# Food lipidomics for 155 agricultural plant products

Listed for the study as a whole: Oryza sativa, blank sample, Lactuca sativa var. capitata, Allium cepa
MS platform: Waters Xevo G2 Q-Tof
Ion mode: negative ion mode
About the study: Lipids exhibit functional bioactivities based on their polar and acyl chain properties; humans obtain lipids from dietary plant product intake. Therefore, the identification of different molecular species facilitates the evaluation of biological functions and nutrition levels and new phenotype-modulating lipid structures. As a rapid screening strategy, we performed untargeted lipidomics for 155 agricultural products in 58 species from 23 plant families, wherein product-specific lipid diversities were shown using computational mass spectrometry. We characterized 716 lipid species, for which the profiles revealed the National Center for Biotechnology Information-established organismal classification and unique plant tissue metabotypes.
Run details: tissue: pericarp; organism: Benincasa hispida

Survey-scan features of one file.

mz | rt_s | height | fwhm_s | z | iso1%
868.515 | 178 | 5.4e2 | 3 | - | -
121.042 | 178 | 3.9e2 | 1 | - | -
606.409 | 178 | 2.6e2 | 1 | - | -
115.918 | 178 | 2.5e2 | 3 | - | -
857.547 | 178 | 2.0e2 | 2 | - | -
790.517 | 178 | 4.1e2 | 2 | - | -
669.453 | 178 | 2.8e2 | 3 | - | -
671.464 | 179 | 2.4e2 | 2 | - | -
947.502 | 179 | 2.3e2 | 2 | - | -
695.471 | 179 | 2.0e2 | 2 | - | -
789.513 | 179 | 4.3e2 | 3 | - | -
903.495 | 179 | 3.0e2 | 2 | - | -
887.471 | 179 | 2.8e2 | 2 | - | -
949.508 | 179 | 2.1e2 | 2 | - | -
259.813 | 179 | 1.8e2 | 2 | - | -
806.510 | 179 | 3.3e2 | 3 | - | -
850.502 | 179 | 3.1e2 | 3 | - | -
788.505 | 179 | 4.3e2 | 3 | - | -
827.487 | 179 | 4.2e2 | 4 | - | -
833.500 | 179 | 4.2e2 | 6 | - | -
106.040 | 179 | 2.3e2 | 2 | - | -
201.804 | 179 | 2.0e2 | 2 | - | -
617.414 | 179 | 1.8e2 | 3 | - | -
787.503 | 180 | 5.0e2 | 3 | - | -
823.474 | 180 | 4.1e2 | 2 | 1 | 53
888.485 | 180 | 2.9e2 | 3 | - | -
874.546 | 180 | 1.7e2 | 3 | - | -
856.534 | 180 | 1.7e2 | 2 | - | -
322.714 | 180 | 3.5e2 | 2 | - | -
136.044 | 180 | 2.0e2 | 2 | - | -
101.934 | 180 | 3.1e2 | 4 | - | -
410.174 | 180 | 3.1e2 | 3 | - | -
107.024 | 180 | 2.9e2 | 2 | - | -
144.924 | 180 | 1.9e2 | 3 | - | -
223.845 | 180 | 3.1e2 | 3 | - | -
162.839 | 180 | 2.7e2 | 3 | - | -
142.883 | 181 | 4.5e2 | 1 | - | -
137.005 | 181 | 1.9e2 | 2 | - | -
106.043 | 181 | 3.0e2 | 2 | - | -
777.499 | 181 | 1.7e2 | 2 | - | -
299.868 | 182 | 2.6e2 | 2 | - | -
134.039 | 182 | 2.4e2 | 3 | - | -
691.428 | 182 | 4.6e2 | 2 | - | -
671.464 | 182 | 2.8e2 | 2 | - | -
299.201 | 182 | 2.8e2 | 3 | - | -
324.718 | 182 | 2.5e2 | 2 | - | -
320.724 | 182 | 2.3e2 | 4 | - | -
144.883 | 183 | 3.1e2 | 6 | - | -
225.798 | 183 | 1.8e2 | 2 | - | -
134.034 | 183 | 1.7e2 | 1 | - | -
200.856 | 183 | 1.7e2 | 2 | - | -
320.713 | 183 | 3.4e2 | 4 | - | -
288.755 | 183 | 2.2e2 | 1 | - | -
669.453 | 184 | 3.5e2 | 1 | - | -
945.579 | 184 | 2.4e2 | 3 | - | -
102.931 | 184 | 2.2e2 | 2 | - | -
322.719 | 184 | 4.1e2 | 2 | - | -
124.052 | 184 | 3.0e2 | 3 | - | -
243.900 | 184 | 3.4e2 | 7 | - | -
162.839 | 184 | 3.3e2 | 2 | - | -
671.468 | 184 | 3.3e2 | 3 | 1 | 49
299.866 | 185 | 2.2e2 | 2 | - | -
595.384 | 185 | 4.4e2 | 2 | - | -
200.863 | 185 | 1.7e2 | 3 | - | -
257.822 | 185 | 4.0e2 | 4 | - | -
144.925 | 186 | 3.1e2 | 3 | - | -
695.467 | 186 | 2.5e2 | 3 | - | -
160.845 | 186 | 3.3e2 | 5 | - | -
975.589 | 186 | 2.5e2 | 2 | 1 | 70
131.037 | 186 | 2.3e2 | 2 | - | -
607.405 | 186 | 2.1e2 | 3 | - | -
116.026 | 186 | 1.7e2 | 2 | - | -
859.521 | 186 | 3.9e2 | 2 | - | -
134.035 | 186 | 2.4e2 | 4 | - | -
220.846 | 187 | 1.9e2 | 1 | - | -
669.445 | 187 | 4.3e2 | 2 | - | -
299.208 | 187 | 2.9e2 | 3 | - | -
827.515 | 187 | 2.8e2 | 3 | - | -
871.513 | 187 | 1.7e2 | 1 | - | -
169.877 | 187 | 2.5e2 | 2 | - | -
963.559 | 187 | 2.5e2 | 1 | - | -
297.869 | 188 | 2.8e2 | 1 | - | -
744.489 | 188 | 2.2e2 | 2 | - | -
858.546 | 188 | 3.3e2 | 3 | - | -
136.892 | 188 | 1.8e2 | 3 | - | -
134.893 | 188 | 2.7e2 | 3 | - | -
611.399 | 188 | 5.6e2 | 2 | - | -
621.435 | 188 | 5.1e2 | 2 | - | -
827.494 | 188 | 3.5e2 | 6 | - | -
148.054 | 188 | 2.0e2 | 7 | - | -
734.475 | 189 | 6.5e2 | 4 | 1 | 50
255.818 | 189 | 4.3e2 | 3 | - | -
807.528 | 189 | 2.8e2 | 3 | - | -
130.042 | 189 | 2.7e2 | 2 | - | -
870.531 | 189 | 2.3e2 | 2 | - | -
150.065 | 189 | 1.8e2 | 3 | - | -
853.527 | 189 | 4.5e2 | 5 | 1 | 74
134.035 | 189 | 2.9e2 | 1 | - | -
636.419 | 189 | 3.9e2 | 3 | - | -
123.057 | 189 | 2.2e2 | 3 | - | -
744.481 | 189 | 3.9e2 | 3 | - | -
855.542 | 189 | 3.8e2 | 2 | - | -
162.841 | 189 | 2.0e2 | 6 | - | -
610.387 | 190 | 5.0e2 | 2 | - | -
199.807 | 190 | 4.4e2 | 7 | - | -
116.926 | 190 | 3.0e2 | 2 | - | -
142.884 | 190 | 2.4e2 | 7 | - | -
791.535 | 190 | 2.4e2 | 3 | - | -
160.843 | 190 | 2.0e2 | 6 | - | -
854.519 | 190 | 5.2e2 | 3 | - | -
827.509 | 190 | 4.5e2 | 2 | - | -
745.487 | 190 | 4.3e2 | 2 | - | -
121.040 | 190 | 3.0e2 | 4 | - | -
671.488 | 190 | 2.5e2 | 3 | - | -
243.898 | 190 | 2.6e2 | 2 | - | -
697.470 | 190 | 2.0e2 | 2 | - | -
134.895 | 190 | 1.9e2 | 2 | - | -
842.543 | 190 | 1.7e2 | 2 | - | -
107.025 | 191 | 3.2e2 | 2 | - | -
735.484 | 191 | 2.4e2 | 2 | - | -
621.430 | 191 | 4.1e2 | 2 | - | -
828.500 | 191 | 3.1e2 | 2 | - | -
106.042 | 191 | 2.9e2 | 2 | - | -
320.715 | 191 | 2.5e2 | 2 | - | -
671.462 | 191 | 4.2e2 | 4 | - | -
770.506 | 191 | 2.0e2 | 5 | - | -
159.973 | 191 | 1.7e2 | 3 | - | -
835.524 | 192 | 3.6e2 | 3 | - | -
255.823 | 192 | 6.1e2 | 4 | - | -
895.453 | 193 | 1.8e2 | 5 | - | -
261.893 | 193 | 1.7e2 | 3 | - | -
834.554 | 194 | 2.1e2 | 10 | - | -
951.460 | 195 | 4.6e2 | 3 | - | -
953.554 | 196 | 2.1e2 | 5 | - | -
803.486 | 196 | 1.7e2 | 4 | - | -
669.447 | 197 | 2.0e2 | 12 | - | -
322.716 | 198 | 4.0e2 | 4 | - | -
818.564 | 198 | 2.3e2 | 6 | - | -
665.426 | 198 | 4.3e2 | 6 | - | -
107.021 | 198 | 1.8e2 | 4 | - | -
746.500 | 200 | 4.9e2 | 4 | 1 | 41
101.935 | 200 | 4.0e2 | 3 | - | -
219.847 | 200 | 3.3e2 | 4 | - | -
324.710 | 200 | 2.6e2 | 5 | - | -
728.481 | 200 | 2.3e2 | 3 | - | -
774.531 | 200 | 2.2e2 | 2 | - | -
144.879 | 200 | 2.0e2 | 11 | - | -
299.203 | 201 | 2.6e2 | 12 | - | -
1189.858 | 201 | 4.3e2 | 5 | - | -
737.287 | 201 | 3.0e2 | 4 | - | -
838.526 | 201 | 2.9e2 | 6 | - | -
859.711 | 201 | 2.1e2 | 3 | - | -
622.616 | 201 | 2.0e2 | 4 | - | -
672.454 | 201 | 1.8e2 | 9 | - | -
664.446 | 202 | 2.5e2 | 6 | - | -
169.878 | 202 | 2.3e2 | 4 | - | -
624.455 | 203 | 6.5e2 | 4 | - | -
134.032 | 204 | 2.3e2 | 9 | - | -
730.519 | 205 | 2.7e2 | 6 | - | -
954.470 | 206 | 4.4e2 | 4 | - | -
130.040 | 207 | 2.5e2 | 3 | - | -
843.510 | 207 | 2.1e2 | 5 | - | -
712.493 | 207 | 4.5e2 | 3 | - | -
159.976 | 207 | 3.7e2 | 3 | - | -
322.721 | 207 | 2.9e2 | 3 | - | -
913.464 | 207 | 2.0e2 | 8 | - | -
742.461 | 208 | 4.9e2 | 2 | - | -
957.569 | 208 | 2.5e2 | 5 | - | -
320.714 | 208 | 2.2e2 | 8 | - | -
381.337 | 208 | 6.2e2 | 3 | - | -
219.848 | 208 | 3.8e2 | 2 | - | -
382.340 | 208 | 2.7e2 | 3 | - | -
107.026 | 208 | 2.6e2 | 3 | - | -
142.882 | 208 | 2.5e2 | 9 | - | -
199.806 | 209 | 5.0e2 | 8 | - | -
865.514 | 209 | 5.6e2 | 1 | - | -
836.462 | 209 | 4.4e2 | 1 | - | -
669.449 | 209 | 3.4e2 | 2 | - | -
625.426 | 209 | 2.8e2 | 4 | - | -
695.464 | 209 | 2.8e2 | 1 | - | -
122.036 | 209 | 1.8e2 | 6 | - | -
320.718 | 209 | 5.3e2 | 4 | - | -
803.431 | 209 | 2.8e2 | 5 | - | -
806.490 | 209 | 6.1e2 | 5 | - | -
807.518 | 209 | 2.0e2 | 6 | - | -
122.025 | 210 | 3.6e2 | 2 | - | -
805.374 | 210 | 2.6e2 | 8 | - | -
146.880 | 210 | 2.0e2 | 13 | - | -
1033.546 | 211 | 6.6e2 | 9 | - | -
844.510 | 213 | 5.0e2 | 10 | - | -
789.514 | 213 | 3.3e2 | 10 | - | -
1009.569 | 213 | 1.7e2 | 8 | - | -
182.840 | 213 | 1.7e2 | 5 | - | -
741.471 | 215 | 3.3e2 | 5 | - | -
399.347 | 215 | 3.3e2 | 9 | - | -
121.040 | 215 | 3.0e2 | 14 | - | -
814.495 | 216 | 4.3e2 | 13 | - | -
106.042 | 220 | 2.3e2 | 26 | - | -
807.389 | 222 | 4.1e2 | 6 | - | -
971.605 | 222 | 3.1e2 | 12 | - | -
846.534 | 222 | 2.9e2 | 12 | - | -
142.880 | 223 | 3.2e2 | 12 | - | -
322.713 | 224 | 2.5e2 | 8 | - | -
187.937 | 227 | 2.7e2 | 19 | - | -
731.494 | 236 | 2.7e2 | 8 | - | -
1037.579 | 236 | 3.5e2 | 6 | - | -
485.286 | 236 | 2.4e2 | 14 | - | -
1437.013 | 238 | 4.3e2 | 13 | - | -
830.557 | 238 | 1.7e2 | 9 | - | -
1577.099 | 239 | 4.9e2 | 5 | - | -
1494.046 | 239 | 3.5e2 | 9 | 1 | 120
1492.049 | 241 | 4.7e2 | 8 | - | -
142.885 | 244 | 4.0e2 | 8 | - | -
1520.087 | 244 | 3.7e2 | 7 | - | -
1467.033 | 244 | 2.7e2 | 10 | - | -
1424.999 | 244 | 2.7e2 | 6 | - | -
794.512 | 245 | 2.2e2 | 10 | - | -
864.557 | 247 | 2.6e2 | 4 | - | -
976.635 | 247 | 2.1e2 | 4 | - | -
843.554 | 247 | 4.4e2 | 6 | - | -
144.882 | 247 | 2.5e2 | 7 | - | -
989.633 | 248 | 6.1e2 | 3 | - | -
817.543 | 248 | 5.3e2 | 8 | - | -
690.503 | 248 | 4.8e2 | 5 | - | -
818.544 | 248 | 4.6e2 | 2 | - | -
811.560 | 248 | 4.4e2 | 5 | - | -
979.602 | 248 | 4.6e2 | 6 | - | -
1005.629 | 248 | 4.2e2 | 4 | - | -
977.603 | 248 | 6.2e2 | 2 | - | -
790.527 | 248 | 6.1e2 | 3 | 1 | 67
786.568 | 248 | 4.0e2 | 4 | - | -
854.533 | 248 | 3.0e2 | 7 | - | -
833.537 | 248 | 2.1e2 | 5 | - | -
1444.046 | 248 | 1.7e2 | 8 | - | -
825.548 | 249 | 5.7e2 | 2 | - | -
794.540 | 249 | 5.1e2 | 2 | - | -
871.562 | 249 | 4.9e2 | 2 | - | -
182.839 | 249 | 3.2e2 | 7 | - | -
759.499 | 249 | 3.1e2 | 5 | - | -
1446.064 | 249 | 2.6e2 | 5 | - | -
1441.038 | 249 | 2.5e2 | 10 | - | -
142.885 | 249 | 2.4e2 | 3 | - | -
839.542 | 249 | 2.4e2 | 2 | - | -
187.943 | 249 | 2.2e2 | 6 | - | -
854.587 | 249 | 1.8e2 | 4 | - | -
865.558 | 251 | 2.8e2 | 11 | - | -
837.562 | 253 | 4.1e2 | 8 | - | -
848.570 | 253 | 3.5e2 | 8 | - | -
1466.074 | 254 | 1.8e2 | 4 | - | -
782.492 | 255 | 4.2e2 | 7 | - | -
322.722 | 255 | 2.3e2 | 15 | - | -
747.511 | 256 | 3.8e2 | 7 | - | -
863.572 | 256 | 3.3e2 | 7 | - | -
130.044 | 258 | 2.0e2 | 8 | - | -
814.550 | 260 | 3.1e2 | 4 | - | -
850.465 | 260 | 4.9e2 | 3 | - | -
840.447 | 260 | 3.6e2 | 6 | - | -
983.522 | 260 | 2.0e2 | 4 | - | -
821.553 | 260 | 1.8e2 | 8 | - | -
299.206 | 261 | 3.9e2 | 7 | - | -
1533.135 | 261 | 1.8e2 | 6 | - | -
967.503 | 262 | 5.0e2 | 6 | - | -
969.527 | 262 | 3.9e2 | 6 | - | -
870.554 | 262 | 2.4e2 | 8 | - | -
1498.070 | 262 | 4.4e2 | 8 | - | -
383.365 | 262 | 4.0e2 | 7 | - | -
813.451 | 262 | 2.2e2 | 2 | - | -
123.056 | 262 | 1.8e2 | 26 | - | -
480.443 | 263 | 6.6e2 | 4 | - | -
195.813 | 263 | 2.6e2 | 5 | - | -
824.538 | 263 | 4.6e2 | 6 | - | -
758.515 | 263 | 2.0e2 | 3 | - | -
872.571 | 263 | 2.0e2 | 4 | - | -
897.582 | 263 | 1.9e2 | 3 | - | -
838.589 | 264 | 4.2e2 | 2 | - | -
690.508 | 264 | 3.4e2 | 3 | - | -
1524.104 | 264 | 3.2e2 | 2 | - | -
320.717 | 264 | 2.3e2 | 7 | - | -
778.560 | 264 | 3.4e2 | 3 | - | -
1468.051 | 264 | 2.0e2 | 2 | - | -
812.554 | 264 | 1.9e2 | 12 | - | -
768.547 | 264 | 1.8e2 | 3 | - | -
889.583 | 264 | 5.4e2 | 3 | - | -
671.467 | 264 | 3.7e2 | 3 | - | -
837.591 | 264 | 2.8e2 | 4 | - | -
1496.082 | 264 | 2.7e2 | 2 | - | -
838.504 | 264 | 2.5e2 | 2 | - | -
896.569 | 265 | 2.8e2 | 13 | - | -
121.040 | 265 | 2.8e2 | 2 | - | -
792.521 | 265 | 5.6e2 | 2 | - | -
890.588 | 265 | 2.6e2 | 4 | - | -
871.583 | 265 | 2.1e2 | 3 | - | -
777.538 | 265 | 1.7e2 | 3 | - | -
730.532 | 266 | 5.0e2 | 3 | - | -
299.201 | 266 | 4.8e2 | 4 | - | -
1587.167 | 266 | 1.8e2 | 3 | - | -
197.810 | 266 | 4.1e2 | 4 | - | -
982.614 | 266 | 3.0e2 | 3 | - | -
758.499 | 266 | 2.2e2 | 2 | - | -
1007.670 | 266 | 2.2e2 | 3 | - | -
843.561 | 266 | 5.6e2 | 3 | 1 | 57
685.489 | 266 | 5.0e2 | 2 | - | -
354.345 | 266 | 3.7e2 | 4 | - | -
712.498 | 266 | 3.5e2 | 2 | - | -
485.289 | 266 | 2.2e2 | 2 | - | -
134.036 | 266 | 2.1e2 | 4 | - | -
979.607 | 267 | 6.4e2 | 3 | - | -
739.529 | 267 | 2.3e2 | 6 | - | -
137.007 | 267 | 2.3e2 | 5 | - | -
815.561 | 267 | 4.1e2 | 4 | - | -
1008.641 | 267 | 2.3e2 | 3 | - | -
1318.893 | 268 | 5.5e2 | 4 | - | -
1006.518 | 269 | 6.5e2 | 7 | 1 | 62
1029.524 | 269 | 3.4e2 | 4 | - | -
1095.392 | 269 | 2.5e2 | 6 | - | -
718.540 | 269 | 2.2e2 | 4 | - | -
1059.593 | 269 | 2.0e2 | 6 | - | -
1023.533 | 269 | 5.8e2 | 6 | - | -
1000.522 | 269 | 4.9e2 | 5 | - | -
1022.532 | 269 | 4.8e2 | 2 | - | -
1057.583 | 269 | 3.5e2 | 6 | - | -
739.503 | 269 | 3.1e2 | 4 | - | -
994.517 | 269 | 3.0e2 | 7 | - | -
1011.498 | 269 | 2.1e2 | 7 | - | -
945.487 | 270 | 5.3e2 | 4 | - | -
221.844 | 270 | 3.6e2 | 9 | - | -
1060.545 | 270 | 3.1e2 | 6 | - | -
1071.535 | 270 | 2.9e2 | 5 | - | -
976.525 | 270 | 2.4e2 | 6 | - | -
1058.573 | 271 | 5.7e2 | 4 | - | -
995.530 | 271 | 5.3e2 | 6 | 1 | 100
1046.525 | 271 | 5.2e2 | 7 | - | -
1009.530 | 271 | 4.3e2 | 5 | - | -
1015.546 | 271 | 4.2e2 | 7 | - | -
199.808 | 271 | 3.9e2 | 9 | - | -
982.526 | 271 | 3.4e2 | 5 | - | -
221.841 | 271 | 2.6e2 | 7 | - | -
821.571 | 273 | 4.1e2 | 5 | - | -
923.641 | 273 | 3.4e2 | 4 | - | -
685.481 | 273 | 2.9e2 | 6 | - | -
817.588 | 273 | 2.1e2 | 5 | - | -
320.719 | 273 | 1.9e2 | 5 | - | -
712.483 | 274 | 2.7e2 | 9 | - | -
841.552 | 274 | 5.4e2 | 5 | - | -
134.036 | 274 | 3.1e2 | 3 | - | -
846.571 | 274 | 2.1e2 | 4 | - | -
940.541 | 274 | 1.8e2 | 9 | - | -
869.596 | 275 | 3.8e2 | 3 | - | -
320.711 | 275 | 3.8e2 | 3 | - | -
793.541 | 275 | 1.9e2 | 6 | - | -
109.035 | 275 | 6.0e2 | 5 | - | -
739.527 | 275 | 4.4e2 | 5 | - | -
144.883 | 275 | 3.7e2 | 4 | - | -
299.204 | 275 | 2.7e2 | 4 | - | -
775.559 | 276 | 4.5e2 | 2 | 1 | 43
915.596 | 276 | 3.5e2 | 5 | - | -
806.563 | 276 | 3.5e2 | 11 | - | -
754.527 | 276 | 3.2e2 | 4 | - | -
1011.537 | 276 | 3.0e2 | 3 | - | -
840.516 | 276 | 2.3e2 | 3 | - | -
144.880 | 276 | 2.1e2 | 3 | - | -
817.561 | 276 | 4.0e2 | 3 | - | -
740.537 | 277 | 2.6e2 | 5 | - | -
136.053 | 277 | 2.4e2 | 6 | - | -
123.059 | 277 | 2.3e2 | 4 | - | -
833.599 | 277 | 6.0e2 | 8 | - | -
840.506 | 277 | 4.4e2 | 3 | - | -
1487.079 | 277 | 3.8e2 | 5 | - | -
869.612 | 278 | 2.4e2 | 5 | - | -
1529.133 | 278 | 3.8e2 | 4 | 1 | 26
1015.666 | 278 | 2.6e2 | 4 | - | -
699.505 | 278 | 1.7e2 | 5 | - | -
829.582 | 279 | 4.2e2 | 7 | - | -
870.598 | 279 | 3.1e2 | 4 | - | -
883.568 | 280 | 4.4e2 | 7 | - | -
468.287 | 281 | 6.6e2 | 5 | - | -
898.582 | 281 | 3.8e2 | 8 | - | -
696.478 | 281 | 3.1e2 | 3 | - | -
711.543 | 281 | 2.2e2 | 5 | - | -
513.288 | 281 | 1.9e2 | 4 | - | -
669.449 | 282 | 3.6e2 | 7 | - | -
715.526 | 282 | 2.3e2 | 9 | - | -
134.895 | 282 | 2.1e2 | 7 | - | -
792.521 | 282 | 2.1e2 | 8 | - | -
794.536 | 282 | 1.9e2 | 8 | 1 | 46
496.296 | 282 | 1.8e2 | 7 | - | -
1153.955 | 283 | 2.6e2 | 4 | - | -
685.479 | 283 | 2.3e2 | 6 | - | -
435.349 | 283 | 1.9e2 | 5 | - | -
1274.891 | 283 | 4.2e2 | 6 | - | -
824.559 | 283 | 3.7e2 | 6 | - | -
137.038 | 283 | 3.2e2 | 2 | - | -
800.549 | 283 | 2.9e2 | 8 | - | -
873.592 | 283 | 2.9e2 | 6 | - | -
485.280 | 283 | 2.5e2 | 7 | - | -
944.527 | 284 | 3.1e2 | 7 | - | -
144.885 | 284 | 2.5e2 | 7 | - | -
848.573 | 285 | 4.5e2 | 4 | - | -
968.507 | 285 | 3.6e2 | 6 | 1 | 87
136.053 | 285 | 3.3e2 | 6 | - | -
